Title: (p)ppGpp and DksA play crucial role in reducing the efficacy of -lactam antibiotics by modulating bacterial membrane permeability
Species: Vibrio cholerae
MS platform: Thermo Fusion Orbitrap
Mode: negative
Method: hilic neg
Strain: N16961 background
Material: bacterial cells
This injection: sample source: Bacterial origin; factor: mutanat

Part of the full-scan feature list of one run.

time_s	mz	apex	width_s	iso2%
3	167.837	1.6e4	8	-
5	123.902	5.0e4	13	-
5	125.900	2.2e4	9	-
5	125.899	1.4e4	10	-
5	169.833	1.4e4	12	-
8	305.082	2.0e4	7	-
10	213.056	1.6e4	9	-
10	218.960	1.2e4	25	-
12	220.853	1.4e4	44	-
12	161.842	7.8e3	28	-
12	208.931	7.2e3	25	-
12	360.786	7.0e3	46	-
14	232.975	4.8e4	43	-
14	160.844	1.1e4	41	-
16	222.850	1.0e4	35	-
16	490.591	5.2e3	39	-
16	119.025	5.0e3	16	-
17	184.886	8.8e3	28	-
17	186.883	5.9e3	35	-
17	328.901	5.2e3	23	-
17	174.970	5.1e3	21	-
19	163.839	5.9e3	39	-
19	163.040	5.0e3	16	-
21	250.982	6.5e3	44	-
21	187.861	4.9e3	28	-
21	522.552	4.9e3	32	-
23	243.006	5.1e3	39	-
24	158.847	1.3e4	43	-
24	169.877	6.0e3	14	-
24	328.749	5.2e3	43	-
24	250.827	5.2e3	16	-
24	159.103	5.1e3	51	-
26	336.780	5.4e3	28	-
30	459.042	5.3e3	32	-
30	178.943	5.0e3	35	-
31	296.882	6.0e3	41	-
31	697.483	5.9e3	19	-
35	169.877	7.6e3	14	-
37	192.863	5.4e3	34	-
37	280.820	5.1e3	21	-
39	472.779	5.4e3	16	-
40	308.940	5.1e3	27	-
42	160.911	8.7e3	50	-
42	760.321	6.1e3	18	-
42	270.880	5.4e3	28	-
42	85.004	5.4e3	14	-
42	446.622	5.0e3	7	-
44	448.620	5.2e3	32	-
44	492.589	5.2e3	44	-
44	177.903	5.1e3	11	-
46	357.719	6.1e3	37	-
47	194.906	1.4e4	9	-
47	213.880	9.9e3	12	-
49	117.929	2.7e4	12	-
49	99.926	2.0e4	14	-
49	143.915	1.9e4	11	-
49	281.121	1.7e4	5	-
49	158.912	8.3e3	46	-
49	190.861	7.6e3	7	-
49	100.933	6.1e3	14	-
51	114.934	1.2e4	14	-
51	118.918	8.5e3	12	-
51	135.902	5.5e3	12	-
53	105.960	5.9e4	5	-
53	415.130	4.9e4	5	-
53	339.081	4.7e4	5	-
53	257.819	4.2e4	11	-
53	255.822	3.8e4	9	-
53	321.211	3.4e4	7	-
53	489.278	3.1e4	7	-
53	433.215	1.7e4	7	-
53	259.816	1.3e4	7	-
54	685.482	3.7e4	7	-
54	367.231	2.9e4	7	-
54	349.109	2.8e4	7	-
54	395.130	2.7e4	7	-
54	657.450	2.2e4	7	-
54	381.247	2.1e4	7	-
54	341.180	2.0e4	9	-
54	653.302	1.5e4	7	-
54	201.802	1.3e4	7	-
54	154.869	5.4e3	7	-
56	323.169	5.3e4	7	-
56	441.253	4.2e4	7	-
56	309.154	3.4e4	7	-
56	325.259	9.6e3	7	-
58	843.480	3.3e4	7	-
58	269.131	2.9e4	7	-
58	743.488	2.6e4	7	-
58	240.051	2.5e4	12	-
60	793.420	4.8e4	7	-
60	176.875	3.1e4	7	-
60	795.416	1.8e4	7	-
62	199.134	1.3e4	5	-
63	135.895	5.7e4	14	-
63	241.145	5.6e4	7	-
63	158.939	3.7e4	11	-
63	327.254	3.1e4	9	-
63	165.019	2.2e4	20	-
63	168.030	1.8e4	12	-
